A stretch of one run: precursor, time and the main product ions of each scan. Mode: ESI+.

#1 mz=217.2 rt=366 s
strong (>30%): 99.0 127.0 145.0 155.0 171.0 172.2 173.1 176.0 185.1 189.2 199.0 216.9
medium (5-30%): 73.1 200.1

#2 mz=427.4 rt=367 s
strong (>30%): 269.0 287.2
medium (5-30%): 129.1 301.2 318.7
weak (<5%): 381.1

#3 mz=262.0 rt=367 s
strong (>30%): 220.0 221.0 243.8
medium (5-30%): 132.1 177.0 178.6 209.3 216.2 218.0 219.2 225.8 227.3 244.9 262.3

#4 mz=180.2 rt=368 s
strong (>30%): 89.9 135.1 137.9 139.1 152.1 153.2 162.0 163.0 165.0 180.1
medium (5-30%): 111.2 121.9 126.1 159.7

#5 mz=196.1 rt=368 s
strong (>30%): 155.0 161.0 179.0
medium (5-30%): 98.1 121.1 126.1 133.1 135.0 150.0 154.2 168.2 175.2 178.0 196.1

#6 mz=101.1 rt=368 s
strong (>30%): 59.9
medium (5-30%): 58.9 72.8 74.0 82.8 83.7

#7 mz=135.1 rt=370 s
strong (>30%): 72.9 88.9 117.0

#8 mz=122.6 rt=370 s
strong (>30%): 95.1 101.4 102.0 103.9
medium (5-30%): 59.6 81.1 93.1 93.9 105.3 105.9 113.6
weak (<5%): 111.0

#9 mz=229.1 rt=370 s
strong (>30%): 129.0 146.9 211.1
medium (5-30%): 141.0 150.9 183.2 186.8 188.0 193.2
weak (<5%): 111.1 208.5 212.0 229.3

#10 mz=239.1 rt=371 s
strong (>30%): 88.9 133.0
medium (5-30%): 151.0 177.0 195.0 221.0

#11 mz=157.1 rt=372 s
strong (>30%): 115.9 139.0 157.0
medium (5-30%): 72.8 94.9 97.1 111.0 112.9 114.1 136.3 147.7
weak (<5%): 100.1 125.0

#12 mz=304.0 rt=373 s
strong (>30%): 262.9
medium (5-30%): 226.3 246.1 258.2 262.3 267.3 280.9 286.1
weak (<5%): 132.9 259.1 260.0 286.9

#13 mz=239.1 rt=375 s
strong (>30%): 88.9 133.1 134.0 178.0 195.1 222.1
medium (5-30%): 90.0 102.1 138.9 180.0 196.0 198.0 198.8 223.0

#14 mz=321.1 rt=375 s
strong (>30%): 149.1 156.0 208.9 254.8 261.1 275.2 285.0 304.1 306.9
medium (5-30%): 191.3 207.1 277.2 279.9 298.1

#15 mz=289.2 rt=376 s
strong (>30%): 243.0 247.9 271.1 283.5
medium (5-30%): 156.2 181.1 194.8 216.1 228.9 247.3 252.6 265.8 277.0 289.5

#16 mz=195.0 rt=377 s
strong (>30%): 153.9
medium (5-30%): 88.9 133.0 134.9 138.0 152.8 165.9 177.1 195.1
weak (<5%): 136.0 149.1 163.0

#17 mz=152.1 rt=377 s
strong (>30%): 93.0 111.0 111.9 125.0 135.0 136.1
medium (5-30%): 106.9 108.9 110.0 125.9 132.0 141.2 144.1

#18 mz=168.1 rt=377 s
strong (>30%): 126.9 149.9 151.0
medium (5-30%): 112.0 125.9 147.4 168.1

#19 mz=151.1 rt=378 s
strong (>30%): 88.9 110.0 130.0 133.0 138.9
medium (5-30%): 106.9 109.0 110.9 123.1 129.4 134.0 138.3 151.1
weak (<5%): 95.1

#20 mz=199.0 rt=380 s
strong (>30%): 68.9 81.0 82.9 95.0 97.0 107.0 121.0 158.0 199.1
medium (5-30%): 79.0 93.0 100.0 110.9 114.1

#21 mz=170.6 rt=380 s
strong (>30%): 88.9
medium (5-30%): 71.9 152.0 152.9
weak (<5%): 98.1 109.1 111.0 123.9 149.7

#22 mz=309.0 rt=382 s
strong (>30%): 263.0 267.9 291.0
medium (5-30%): 105.3 231.1 247.2 249.0 262.5 265.0 271.1 285.4 290.4 292.1 299.7

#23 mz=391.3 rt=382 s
strong (>30%): 149.0 149.9 151.0 168.0 280.2 281.0 357.1
medium (5-30%): 167.2 169.1 279.4 304.5 322.2 373.9 383.7

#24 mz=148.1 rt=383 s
strong (>30%): 130.1 148.1
medium (5-30%): 70.0 85.8 104.0 105.2 106.0 119.9 126.2 126.7 131.0 138.5
weak (<5%): 94.9 136.5

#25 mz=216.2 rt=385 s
strong (>30%): 174.9 197.9
medium (5-30%): 153.0 159.9 161.9 170.0 171.0 172.2 188.0 199.1 207.0 211.3 216.2
weak (<5%): 134.1

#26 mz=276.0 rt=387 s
strong (>30%): 217.0 218.1 235.0
medium (5-30%): 230.1 238.2 258.2 259.0
weak (<5%): 255.5

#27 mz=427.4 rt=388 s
strong (>30%): 269.0 287.0
medium (5-30%): 129.0 134.2 148.9 269.9 300.9 385.8 397.2
weak (<5%): 355.0 410.6

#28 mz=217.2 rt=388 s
strong (>30%): 73.0 126.9 155.1 173.0 175.9 199.0 217.1
medium (5-30%): 99.0 111.0 157.2 170.9 172.0 175.0 188.9

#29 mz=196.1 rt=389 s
strong (>30%): 154.8 161.0 178.1 179.1
medium (5-30%): 83.8 133.1 149.1 150.0 153.8 168.1 175.1 196.2
weak (<5%): 116.7 139.1

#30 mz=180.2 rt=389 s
strong (>30%): 90.0 97.1 139.1 159.5 163.0 180.1
medium (5-30%): 108.2 122.1 134.5 135.1 138.0 162.2 165.2 168.0

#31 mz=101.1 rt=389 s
strong (>30%): 58.8 60.0 83.0
medium (5-30%): 73.0 74.0

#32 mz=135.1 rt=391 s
strong (>30%): 72.9 88.9 117.0

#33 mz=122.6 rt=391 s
strong (>30%): 95.0 101.5 103.9 104.9 110.8 122.2
medium (5-30%): 75.6 81.0 88.1
weak (<5%): 93.8

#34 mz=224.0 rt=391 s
strong (>30%): 165.0 177.1 178.0 182.9 207.1
medium (5-30%): 141.1 167.0 182.2 192.9 202.0 205.1 205.9 208.2 224.2

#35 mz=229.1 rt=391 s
strong (>30%): 129.0 147.0 187.9 211.1
medium (5-30%): 82.9 111.0 151.0 173.1 183.0 186.9 193.1 210.6 212.2 229.1

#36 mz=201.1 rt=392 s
strong (>30%): 159.8 183.1
medium (5-30%): 82.9 95.1 101.2 114.0 129.0 155.1 156.1 164.2 165.1 169.2 188.8 201.1

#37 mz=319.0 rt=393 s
strong (>30%): 251.2 260.1 262.8 273.0 277.8 300.9 306.6 311.2 319.2
medium (5-30%): 199.0 203.1 244.1 284.9 296.2

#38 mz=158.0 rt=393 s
strong (>30%): 116.9 158.0
medium (5-30%): 101.9 106.8
weak (<5%): 140.0

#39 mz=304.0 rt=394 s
strong (>30%): 262.9 286.1
medium (5-30%): 113.0 174.9 219.0 242.2 245.0 257.2 261.2 269.4 280.6 287.1 304.2
weak (<5%): 243.4

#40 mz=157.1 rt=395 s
strong (>30%): 115.9 139.0
medium (5-30%): 73.0 75.0 95.0 97.1 111.0 114.1 115.1 128.8 136.2 140.0 145.0 157.1

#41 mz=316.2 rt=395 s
strong (>30%): 263.1
medium (5-30%): 131.0 199.2 203.1 227.0 242.2 280.9 298.1
weak (<5%): 316.3

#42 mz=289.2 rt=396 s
strong (>30%): 247.9 271.2
medium (5-30%): 107.2 145.0 172.9 194.9 199.1 218.8 231.0 235.9 243.1 252.1 253.0 265.7

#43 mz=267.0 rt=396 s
strong (>30%): 221.1 226.0 249.4
medium (5-30%): 155.1 169.2 175.2 185.1 203.8 209.2 211.0 222.7 239.1 248.8 267.3

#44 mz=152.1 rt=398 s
strong (>30%): 135.0
medium (5-30%): 107.8 111.0 124.1 125.1 131.3 134.0 140.0 152.1

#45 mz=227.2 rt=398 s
strong (>30%): 209.1
medium (5-30%): 96.0 227.1

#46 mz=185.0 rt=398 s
strong (>30%): 140.9 143.9 167.0
medium (5-30%): 113.0 149.0
weak (<5%): 95.0 102.4

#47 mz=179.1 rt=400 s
strong (>30%): 103.0 117.0 120.9 137.0 161.0 179.2
medium (5-30%): 59.0 88.0 89.0 102.4 136.0 138.1 152.1 158.0

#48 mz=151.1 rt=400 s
strong (>30%): 88.8 109.9 130.0 133.0 138.7
medium (5-30%): 106.9 129.4 130.5 138.2 139.3 151.0
weak (<5%): 122.9

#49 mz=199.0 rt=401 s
strong (>30%): 68.9 80.9 83.0 93.0 94.9 97.0 106.9 110.9 121.0 158.0 199.1
medium (5-30%): 78.9 114.0 181.1

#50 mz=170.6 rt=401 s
strong (>30%): 88.9
medium (5-30%): 71.9 149.9 152.0 153.0
weak (<5%): 126.1 127.0 143.0

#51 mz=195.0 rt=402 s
strong (>30%): 153.9
medium (5-30%): 57.9 89.0 133.0 135.0 138.0 177.0 195.0
weak (<5%): 153.0

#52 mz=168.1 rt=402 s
strong (>30%): 125.9 126.8 149.9 151.0
medium (5-30%): 112.1 140.2 147.1 168.0

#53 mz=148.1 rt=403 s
strong (>30%): 127.2 148.1
medium (5-30%): 80.1 101.7 107.0 130.0 131.0 135.6
weak (<5%): 75.2 85.8 97.7

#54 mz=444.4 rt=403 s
strong (>30%): 232.0 273.2 372.1 397.9 427.1
medium (5-30%): 272.2 273.8 298.2 329.2 402.8 403.4 415.7 426.5 435.9

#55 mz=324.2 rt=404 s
strong (>30%): 269.2
medium (5-30%): 268.1

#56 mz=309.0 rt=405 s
strong (>30%): 263.0 267.9
medium (5-30%): 165.0 234.9 271.0 272.5 273.1 285.0 285.7 290.2 291.0 293.4
weak (<5%): 196.2 230.2

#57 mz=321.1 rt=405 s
strong (>30%): 156.1 261.1 275.1 280.0 285.0 297.7 303.2
medium (5-30%): 117.2 149.0 190.9 279.2 281.7 312.1 321.1

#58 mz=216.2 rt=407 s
strong (>30%): 171.1 174.9 199.1
medium (5-30%): 76.2 85.8 134.1 156.7 160.1 167.2 170.0 173.8 197.9 216.2
weak (<5%): 156.1

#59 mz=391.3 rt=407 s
strong (>30%): 149.0 150.1 151.0 167.0 280.0 281.4 322.3 336.9 349.0 357.1 365.7 387.5
medium (5-30%): 244.3 346.9

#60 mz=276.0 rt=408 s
strong (>30%): 234.8
medium (5-30%): 143.0 193.0 195.2 204.2 217.1 225.2 231.1 234.1 241.0 256.9 257.9 259.0 276.1

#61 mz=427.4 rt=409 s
strong (>30%): 129.0 269.1 287.1
medium (5-30%): 251.1 310.7 315.2 352.4 381.3 410.1
weak (<5%): 233.1 391.0

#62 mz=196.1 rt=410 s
strong (>30%): 155.0 161.1 178.1 179.1 196.2
medium (5-30%): 95.0 133.0 135.0 138.0 150.0 153.2 153.9 175.4 187.1

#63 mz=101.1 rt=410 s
strong (>30%): 59.9
medium (5-30%): 55.9 59.0 72.9 82.9
weak (<5%): 84.1

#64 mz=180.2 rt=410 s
strong (>30%): 120.3 159.4 161.9 163.1 180.2
medium (5-30%): 90.0 123.8 137.0 137.9 138.9 152.2 153.1 164.8 171.5

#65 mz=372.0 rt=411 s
strong (>30%): 147.0 259.0 330.9 353.9 363.3
medium (5-30%): 111.0 128.9 241.1 259.5 317.5 326.2 336.3 344.3 354.9

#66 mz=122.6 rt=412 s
strong (>30%): 82.2 95.1 101.5 105.0 112.9
medium (5-30%): 68.1 74.8 78.8 80.9 83.9 96.1 104.1 106.1 110.4

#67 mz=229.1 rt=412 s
strong (>30%): 187.9 211.1
medium (5-30%): 95.0 129.0 141.0 147.0 155.1 186.9 193.1 212.1 229.2
weak (<5%): 151.1 182.7 183.2

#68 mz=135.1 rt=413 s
strong (>30%): 72.9 88.9 117.0
weak (<5%): 103.0

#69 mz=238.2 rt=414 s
strong (>30%): 193.0 194.9 195.9 197.0 215.0 220.0 221.1
medium (5-30%): 136.2 160.1 194.2 210.2 223.2 229.1 238.0

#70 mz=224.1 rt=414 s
strong (>30%): 165.1 178.0 179.0 183.0
medium (5-30%): 120.9 177.1 180.0 205.1 207.0 215.1 224.1
weak (<5%): 206.0

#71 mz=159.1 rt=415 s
strong (>30%): 96.9 114.0 117.9 141.1
medium (5-30%): 71.9 102.1 107.9 114.9 116.9 138.3 142.1 159.2
weak (<5%): 149.9

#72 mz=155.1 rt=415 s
strong (>30%): 72.9 109.1 137.0 155.2
medium (5-30%): 94.9 110.1 111.0 111.9 112.9 113.8 127.0 133.9 138.0
weak (<5%): 99.0

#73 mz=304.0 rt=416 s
strong (>30%): 262.8
medium (5-30%): 191.0 214.0 218.9 244.1 248.2 258.1 259.0 267.7 280.8 285.2 286.3 287.1 295.3

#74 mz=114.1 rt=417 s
strong (>30%): 72.9 78.9 93.5 95.9 113.9
medium (5-30%): 67.8 68.9 97.0 102.5
weak (<5%): 84.0 86.0

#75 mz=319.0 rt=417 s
strong (>30%): 278.0 301.3
medium (5-30%): 205.1 219.1 235.0 239.2 249.1 251.4 253.0 273.1 291.3 292.1 299.4 302.3

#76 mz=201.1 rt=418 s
strong (>30%): 159.9 182.9
medium (5-30%): 88.0 95.0 109.1 114.1 129.0 151.1 154.8 159.2 165.2 170.9 180.0 201.0

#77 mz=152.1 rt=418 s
strong (>30%): 131.5 135.0
medium (5-30%): 107.9 110.1 111.0 125.0 130.9 133.9 140.0 152.1
weak (<5%): 107.0 109.0

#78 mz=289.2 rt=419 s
strong (>30%): 213.3 217.0 243.1 247.9 253.1 265.5 271.0
medium (5-30%): 144.9 151.2 156.1 227.0 228.8 256.2 272.2

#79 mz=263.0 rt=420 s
strong (>30%): 217.0
medium (5-30%): 221.0 221.9 234.8 245.0

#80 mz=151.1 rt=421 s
strong (>30%): 88.9 110.0 130.0 133.0 138.8
medium (5-30%): 107.0 130.5
weak (<5%): 138.2

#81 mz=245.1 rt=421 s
strong (>30%): 245.1
medium (5-30%): 85.9 132.0 177.0 187.1 199.1 204.0 227.1
weak (<5%): 100.9 201.0 203.1 217.0 228.0 233.4

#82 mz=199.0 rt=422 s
strong (>30%): 68.9 82.9 95.0 97.0 107.0 121.0 157.9 199.2
medium (5-30%): 80.9 93.1 111.0 114.0 181.1 189.5

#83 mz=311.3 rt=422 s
strong (>30%): 198.1
medium (5-30%): 114.0 269.9 274.9

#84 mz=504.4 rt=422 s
strong (>30%): 285.1 391.3 464.7 465.8 469.1 486.2 487.3
medium (5-30%): 187.4 429.3 432.0

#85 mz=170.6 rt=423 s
strong (>30%): 89.0
medium (5-30%): 71.9 129.0 149.9 152.0 153.1
weak (<5%): 111.1 129.8 143.1

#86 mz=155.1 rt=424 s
strong (>30%): 110.2 135.3 138.1 146.9
medium (5-30%): 58.0 72.0 73.0 99.2 113.0 114.2 128.9 139.2 153.3 155.3

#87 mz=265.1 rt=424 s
strong (>30%): 166.0
medium (5-30%): 219.0 223.9 246.8 247.3 265.2
weak (<5%): 100.0

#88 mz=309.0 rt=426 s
strong (>30%): 262.9 267.8 291.0
medium (5-30%): 196.3 216.9 245.2 252.5 270.8 273.0 281.9 287.3 290.3 298.5
weak (<5%): 140.3

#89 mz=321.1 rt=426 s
strong (>30%): 100.2 156.2 261.0 285.0 303.1
medium (5-30%): 149.1 223.4 231.2 237.5 265.1 275.1 279.8 286.1 288.1

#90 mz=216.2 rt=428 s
strong (>30%): 171.2 175.0
medium (5-30%): 165.4 193.0 198.0 199.1 207.2
weak (<5%): 99.9 136.1 156.1 157.0 159.0

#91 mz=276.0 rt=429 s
strong (>30%): 234.9 258.1 259.2
medium (5-30%): 126.9 136.9 178.3 215.4 230.1 233.9 235.4 240.3 241.1
weak (<5%): 197.2 216.2

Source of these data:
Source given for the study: sea water
Mass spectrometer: TSQ Vantage (Thermo Scientific)
Sample: material: surface seawater; method: reverse phase LC, TSQ Vantage SRM, ESI; setting: coastal bay, surface water
Project: MetaboLights MTBLS293 - GNPS Metabolites from surface seawater collected in Narragansett Bay
Keywords: sea water
